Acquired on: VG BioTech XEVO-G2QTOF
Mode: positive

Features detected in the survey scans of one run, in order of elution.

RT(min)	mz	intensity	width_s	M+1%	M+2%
8.41	715.338	7.4e2	1	-	-
8.41	497.311	6.8e2	5	-	-
8.41	335.253	6.3e2	3	24	-
8.41	350.175	4.9e2	3	-	-
8.41	449.233	1.7e2	3	-	-
8.41	309.202	1.7e2	3	-	-
8.41	149.136	1.4e2	2	-	-
8.41	121.063	1.3e2	5	-	-
8.41	516.322	3.3e2	3	-	-
8.41	279.237	2.2e2	5	-	-
8.41	449.249	1.6e2	2	-	-
8.42	142.122	3.1e2	3	-	-
8.42	199.170	1.5e2	2	-	-
8.42	243.203	2.2e2	4	-	-
8.43	188.957	2.2e2	4	-	-
8.43	169.088	2.0e2	4	-	-
8.43	156.992	1.6e2	2	-	-
8.43	229.143	1.3e2	6	-	-
8.44	113.015	2.5e2	3	-	-
8.44	111.521	3.5e2	3	-	-
8.44	488.306	3.1e2	2	-	-
8.44	516.334	2.1e2	4	-	-
8.44	94.044	1.4e2	3	-	-
8.45	130.011	1.4e2	3	-	-
8.45	112.518	2.5e2	9	-	-
8.45	509.225	1.6e2	4	-	-
8.45	131.531	1.5e2	5	-	-
8.45	423.292	1.3e2	2	-	-
8.46	158.003	3.6e2	7	-	-
8.46	90.507	2.2e2	1	-	-
8.46	147.931	1.5e2	4	-	-
8.46	335.198	1.5e2	3	-	-
8.46	169.084	2.3e2	6	-	-
8.46	169.979	1.5e2	6	-	-
8.47	224.163	7.7e2	7	-	-
8.47	353.264	2.9e2	2	-	-
8.47	163.035	1.3e2	6	-	-
8.47	160.100	1.3e2	4	-	-
8.47	417.247	5.0e2	3	-	-
8.47	223.987	1.3e2	5	-	-
8.48	435.251	6.4e2	4	29	-
8.48	158.006	2.7e2	6	-	-
8.48	281.241	2.4e2	5	-	-
8.48	453.265	2.2e2	3	-	-
8.48	435.261	2.1e2	4	-	-
8.48	91.503	1.7e2	7	-	-
8.48	211.168	1.5e2	4	-	-
8.48	163.042	1.5e2	5	-	-
8.48	128.106	1.4e2	5	-	-
8.48	492.229	1.3e2	2	-	-
8.50	139.986	4.0e2	5	-	-
8.50	477.278	3.9e2	4	-	-
8.50	110.018	2.7e2	7	-	-
8.50	142.120	2.4e2	6	-	-
8.50	186.981	2.2e2	5	-	-
8.50	493.278	1.9e2	4	-	-
8.50	130.051	1.7e2	6	-	-
8.50	153.128	1.7e2	4	-	-
8.50	188.952	1.6e2	3	-	-
8.50	608.287	1.5e2	3	-	-
8.51	418.253	3.0e2	3	-	-
8.51	111.519	2.5e2	4	-	-
8.51	287.627	1.8e2	4	-	-
8.52	476.266	4.2e2	4	-	-
8.52	267.173	8.0e2	4	-	-
8.52	498.319	7.3e2	6	40	-
8.52	470.291	4.7e2	5	-	-
8.52	491.228	2.9e2	5	-	-
8.52	484.301	2.0e2	3	-	-
8.52	493.240	1.4e2	6	-	-
8.53	452.246	2.6e2	5	-	-
8.53	453.260	2.2e2	7	44	-
8.54	437.275	2.6e2	4	-	-
8.54	492.274	3.0e2	3	-	-
8.54	437.265	2.8e2	3	-	-
8.54	181.121	2.8e2	7	-	-
8.55	297.241	1.7e2	3	-	-
8.55	188.958	1.6e2	4	-	-
8.55	106.084	1.2e2	3	-	-
8.56	412.212	2.5e2	2	-	-
8.56	491.221	1.9e2	3	-	-
8.56	140.993	1.8e2	7	-	-
8.56	417.245	1.3e2	3	-	-
8.56	113.020	1.2e2	4	-	-
8.56	113.015	2.7e2	3	-	-
8.56	149.930	1.9e2	4	-	-
8.56	156.992	1.8e2	3	-	-
8.56	151.035	1.6e2	3	-	-
8.57	224.166	5.2e2	3	-	-
8.57	163.036	2.3e2	3	-	-
8.57	435.251	1.3e2	6	-	-
8.57	213.149	1.3e2	2	-	-
8.57	452.253	1.3e2	5	-	-
8.57	184.986	4.0e2	4	-	-
8.57	111.520	3.1e2	5	-	-
8.57	295.228	1.8e2	1	-	-
8.57	455.268	1.5e2	2	-	-
8.57	147.930	1.3e2	3	-	-
8.58	353.272	3.4e2	2	-	-
8.58	158.003	3.0e2	2	-	-
8.58	279.238	2.3e2	2	-	-
8.58	281.252	2.0e2	5	-	-
8.58	171.147	1.9e2	2	-	-
8.58	154.990	1.3e2	2	-	-
8.58	223.982	1.3e2	3	-	-
8.59	284.913	1.4e2	3	-	-
8.59	195.989	1.3e2	2	-	-
8.60	158.963	2.4e2	3	-	-
8.60	110.021	1.6e2	2	-	-
8.60	148.059	1.6e2	2	-	-
8.61	130.966	1.6e2	2	-	-
8.61	453.257	1.5e2	1	-	-
8.61	140.995	1.5e2	6	-	-
8.61	130.010	2.3e2	2	-	-
8.61	163.040	1.9e2	1	-	-
8.61	111.522	3.8e2	2	-	-
8.61	506.344	1.4e2	2	-	-
8.62	655.274	1.8e2	1	-	-
8.62	224.175	1.4e2	3	-	-
8.63	224.163	5.4e2	9	-	-
8.63	190.957	1.7e2	9	-	-
8.63	293.211	4.1e2	4	-	-
8.63	518.336	2.7e2	4	-	-
8.63	158.003	2.8e2	5	-	-
8.63	506.317	2.2e2	4	-	-
8.63	186.957	2.1e2	3	-	-
8.63	130.007	1.9e2	7	-	-
8.63	112.518	1.8e2	6	-	-
8.63	128.105	1.7e2	3	-	-
8.63	275.197	1.7e2	3	-	-
8.63	94.043	1.5e2	4	-	-
8.64	157.999	3.9e2	5	-	-
8.64	130.048	1.7e2	3	-	-
8.64	131.530	1.7e2	3	-	-
8.66	469.253	3.8e2	3	-	-
8.66	158.960	2.6e2	14	-	-
8.66	141.982	1.9e2	4	-	-
8.66	455.281	1.5e2	4	-	-
8.66	583.219	1.4e2	3	-	-
8.67	514.315	2.3e2	3	-	-
8.67	251.199	1.3e2	6	-	-
8.68	171.147	1.8e2	5	-	-
8.68	494.235	2.0e2	2	-	-
8.68	142.118	1.7e2	2	-	-
8.69	438.268	5.9e2	3	-	-
8.69	169.086	2.7e2	9	-	-
8.70	472.305	6.0e2	4	42	-
8.70	473.315	1.6e2	4	-	-
8.70	493.234	6.9e2	4	-	-
8.70	500.338	4.2e2	5	-	-
8.70	519.323	2.6e2	5	-	-
8.70	90.502	2.1e2	3	-	-
8.71	518.326	5.9e2	3	24	-
8.72	469.262	3.0e2	5	-	-
8.72	624.292	1.3e2	2	-	-
8.73	267.173	4.0e2	7	-	-
8.73	188.956	1.4e2	6	-	-
8.73	130.051	1.4e2	3	-	-
8.74	500.334	3.7e2	4	-	-
8.74	224.170	3.3e2	2	-	-
8.74	163.036	2.0e2	3	-	-
8.74	140.998	1.8e2	3	-	-
8.75	156.989	2.2e2	4	-	-
8.75	343.220	1.5e2	2	-	-
8.75	190.958	1.4e2	1	-	-
8.75	381.083	1.3e2	2	-	-
8.75	158.960	3.1e2	3	-	-
8.75	113.014	2.0e2	3	-	-
8.75	279.224	1.7e2	4	-	-
8.76	523.261	1.5e2	2	-	-
8.76	293.213	1.4e2	1	-	-
8.76	131.533	1.3e2	3	-	-
8.76	494.334	1.2e2	2	-	-
8.76	90.505	4.0e2	3	-	-
8.76	227.197	1.3e2	1	-	-
8.76	225.182	1.3e2	1	-	-
8.77	381.076	1.4e2	1	-	-
8.77	223.989	2.5e2	2	-	-
8.77	113.017	2.4e2	3	-	-
8.77	110.020	2.1e2	5	-	-
8.77	141.985	2.1e2	2	-	-
8.77	147.932	1.7e2	2	-	-
8.77	158.964	1.6e2	2	-	-
8.77	419.257	3.6e2	1	-	-
8.77	493.240	2.9e2	4	-	-
8.77	148.063	1.5e2	2	-	-
8.78	188.960	1.2e2	4	-	-
8.79	335.196	1.5e2	2	-	-
8.79	455.277	6.1e2	5	31	-
8.79	419.262	3.5e2	2	39	-
8.79	195.992	1.5e2	1	-	-
8.80	438.271	3.5e2	3	-	-
8.80	500.346	4.4e2	6	-	-
8.80	169.085	3.3e2	5	-	-
8.80	160.098	1.3e2	4	-	-
8.83	224.164	6.6e2	13	-	-
8.83	94.045	2.3e2	5	-	-
8.83	501.342	1.9e2	3	-	-
8.83	153.126	1.7e2	3	-	-
8.83	639.259	1.5e2	4	-	-
8.83	151.037	1.4e2	4	-	-
8.83	190.961	1.4e2	3	-	-
8.83	91.505	2.1e2	4	-	-
8.83	227.198	1.3e2	3	-	-
8.84	451.249	4.7e2	2	-	-
8.84	139.987	4.5e2	8	-	-
8.84	130.050	2.2e2	5	-	-
8.84	639.242	1.9e2	3	-	-
8.85	329.251	1.3e2	1	-	-
8.85	90.509	2.2e2	2	-	-
8.85	267.174	3.9e2	3	-	-
8.86	279.228	2.6e2	4	-	-
8.86	176.091	1.3e2	5	-	-
8.86	111.519	3.4e2	4	-	-
8.86	131.531	2.0e2	5	-	-
8.87	158.003	3.2e2	1	-	-
8.87	113.016	3.0e2	1	-	-
8.87	142.122	3.1e2	9	-	-
8.87	439.287	1.4e2	5	-	-
8.88	158.961	2.5e2	5	-	-
8.88	624.289	2.2e2	2	-	-
8.89	184.984	6.7e2	5	-	-
8.89	163.038	3.3e2	2	-	-
8.89	147.930	2.0e2	3	-	-
8.90	111.523	3.7e2	9	-	-
8.90	186.981	3.6e2	2	-	-
8.90	284.912	1.3e2	2	-	-
8.91	297.242	3.0e2	3	-	-
8.91	182.962	1.5e2	1	-	-
8.91	439.284	2.5e2	6	-	-
8.91	188.958	1.4e2	5	-	-
8.91	190.961	1.3e2	4	-	-
8.91	583.230	1.2e2	2	-	-
8.92	91.504	1.8e2	3	-	-
8.92	149.932	1.5e2	5	-	-
8.92	113.100	1.5e2	1	-	-
8.92	279.233	2.8e2	3	-	-
8.92	110.019	2.7e2	4	-	-
8.92	113.018	2.0e2	1	-	-
8.92	141.982	1.9e2	7	-	-
8.93	176.095	1.8e2	1	-	-
8.93	163.043	1.5e2	2	-	-
8.93	195.994	1.6e2	2	-	-
8.93	142.117	1.2e2	2	-	-
8.93	121.064	1.5e2	1	-	-
8.94	281.242	2.1e2	2	-	-
8.94	624.283	1.7e2	3	-	-
8.94	131.533	1.5e2	4	-	-
8.94	158.961	2.6e2	2	-	-
8.94	608.288	1.3e2	2	-	-
8.94	130.012	1.2e2	1	-	-
8.95	90.505	4.8e2	4	-	-
8.95	184.987	5.5e2	2	-	-
8.95	140.995	2.3e2	3	-	-
8.95	151.035	2.2e2	2	-	-
8.95	171.147	1.8e2	4	-	-
8.95	190.958	1.6e2	4	-	-
8.95	277.217	1.4e2	4	-	-
8.96	121.061	1.7e2	2	-	-
8.96	297.245	1.7e2	2	-	-
8.97	186.975	1.6e2	3	-	-
8.97	186.984	2.9e2	4	-	-
8.97	94.045	2.5e2	5	-	-
8.97	284.911	1.4e2	1	-	-
8.98	158.958	2.4e2	3	-	-
9.01	149.930	1.7e2	3	-	-
9.01	128.105	1.6e2	5	-	-
9.01	227.203	1.4e2	4	-	-
9.01	456.684	2.2e2	3	-	-
9.01	655.246	1.3e2	2	-	-
9.01	156.992	1.2e2	4	-	-
9.02	130.048	1.7e2	3	-	-
9.02	165.979	1.4e2	1	-	-
9.02	284.912	1.5e2	2	-	-
9.02	182.961	1.5e2	1	-	-
9.02	186.983	3.1e2	3	-	-
9.02	267.170	2.6e2	3	-	-
9.03	163.040	1.7e2	4	-	-
9.03	158.116	1.6e2	2	-	-
9.03	470.288	2.7e2	2	-	-
9.03	163.036	2.0e2	5	-	-
9.03	148.059	1.7e2	5	-	-
9.03	251.201	1.4e2	2	-	-
9.04	498.332	2.9e2	3	28	-
9.04	491.225	2.8e2	1	-	-
9.04	112.515	2.3e2	2	-	-
9.04	225.166	1.7e2	5	-	-
9.04	156.990	1.7e2	12	-	-
9.04	281.239	1.3e2	3	-	-
9.04	90.509	2.8e2	3	-	-
9.04	267.175	4.1e2	2	-	-
9.04	297.240	2.2e2	3	-	-
9.04	186.976	1.6e2	5	-	-
9.05	456.689	1.7e2	3	-	-
9.05	553.320	1.4e2	2	-	-
9.06	451.246	1.3e2	4	-	-
9.06	471.294	1.5e2	5	-	-
9.06	624.292	1.3e2	2	-	-
9.06	143.960	1.3e2	5	-	-
9.07	281.246	1.6e2	2	-	-
9.07	176.091	1.3e2	6	-	-
9.07	284.328	6.8e2	3	29	-
9.08	381.077	1.3e2	1	-	-
9.09	281.249	1.9e2	2	-	-
9.09	158.117	1.6e2	3	-	-
9.10	337.272	6.4e2	4	18	-
9.11	199.167	1.6e2	8	-	-
9.11	285.341	1.6e2	3	-	-
9.12	289.136	1.7e2	2	-	-
9.12	184.073	1.7e2	5	-	-
9.12	639.249	1.6e2	4	-	-
9.12	558.300	1.4e2	6	-	-
9.13	627.215	1.9e2	4	-	-
9.13	91.503	1.9e2	5	-	-
9.13	281.243	1.5e2	9	-	-
9.13	240.099	1.5e2	7	-	-
9.13	140.992	1.4e2	8	-	-
9.16	186.981	3.2e2	3	-	-
9.16	452.246	2.7e2	5	-	-
9.16	110.021	2.1e2	4	-	-
9.16	141.982	2.0e2	5	-	-
9.17	297.241	1.5e2	4	-	-
9.17	213.186	1.5e2	4	-	-
9.17	163.040	1.3e2	6	-	-
9.18	537.299	2.5e2	4	-	-
9.18	269.646	2.4e2	5	-	-
9.18	200.200	2.1e2	3	-	-
9.18	515.321	1.7e2	5	-	-
9.19	532.348	7.8e2	5	26	-
9.19	243.211	6.1e2	4	-	-
9.19	543.279	2.9e2	4	-	-
9.20	286.122	4.2e2	6	-	-
9.21	309.203	2.3e2	5	-	-
9.21	544.284	2.1e2	4	-	-
9.21	229.140	2.1e2	4	-	-
9.21	287.117	1.6e2	6	-	-
9.21	131.533	1.5e2	10	-	-
9.22	269.173	2.2e2	5	-	-
9.23	255.233	2.0e2	4	-	-
9.23	355.274	1.8e2	5	-	-
9.23	336.268	1.7e2	8	-	-
9.23	336.251	1.4e2	4	-	-
9.24	147.930	1.4e2	2	-	-
9.24	497.309	4.4e2	2	-	-
9.24	121.066	2.2e2	3	-	-
9.24	148.059	1.3e2	3	-	-
9.25	163.038	2.4e2	5	-	-
9.25	158.006	1.4e2	5	-	-
9.25	437.270	1.4e2	3	-	-
9.25	113.098	1.3e2	7	-	-
9.26	553.285	3.9e2	4	58	-
9.26	262.231	1.3e2	2	-	-
9.27	142.992	1.5e2	2	-	-
9.27	479.289	1.2e2	3	-	-
9.27	478.297	4.0e2	4	-	-
9.28	149.933	1.7e2	11	-	-
9.28	94.043	1.3e2	4	-	-
9.28	91.503	1.8e2	3	-	-
9.28	153.125	1.7e2	6	-	-
9.31	113.016	3.4e2	3	-	-
9.31	110.019	2.4e2	8	-	-
9.31	225.168	1.4e2	3	-	-
9.31	508.341	1.2e2	4	-	-
9.31	553.275	1.7e2	3	-	-
9.31	91.501	1.4e2	3	-	-
9.32	111.521	4.2e2	6	-	-
9.32	158.003	2.1e2	4	-	-
9.32	112.515	1.3e2	2	-	-
9.32	128.104	1.3e2	2	-	-
9.34	326.376	4.3e2	2	-	-
9.34	521.337	2.9e2	6	-	-
9.34	160.985	1.6e2	2	-	-
9.34	94.047	1.6e2	2	-	-
9.34	685.282	1.7e2	2	-	-
9.34	151.035	1.4e2	4	-	-
9.35	131.531	2.9e2	3	-	-
9.35	293.216	1.4e2	2	-	-
9.35	130.008	1.3e2	2	-	-
9.35	156.993	1.5e2	3	-	-
9.35	142.987	1.2e2	2	-	-
9.36	326.380	4.5e2	3	-	-
9.36	140.995	2.7e2	2	-	-
9.36	141.983	2.3e2	4	-	-
9.36	158.962	2.2e2	4	-	-
9.36	478.293	2.1e2	2	-	-
9.36	148.061	2.0e2	4	-	-
9.37	326.375	3.5e2	3	20	-
9.37	94.044	2.2e2	3	-	-
9.37	295.226	1.6e2	2	-	-
9.38	156.989	2.1e2	4	-	-
9.38	284.913	1.3e2	1	-	-
9.38	112.518	3.3e2	2	-	-
9.39	267.172	1.4e2	3	-	-
9.39	160.098	1.4e2	3	-	-
9.39	624.243	1.2e2	1	44	-
9.39	685.286	1.5e2	2	-	-
9.40	131.534	2.1e2	4	-	-
9.40	128.106	2.0e2	3	-	-
9.40	284.332	1.7e2	2	-	-
9.41	279.232	2.5e2	4	-	-
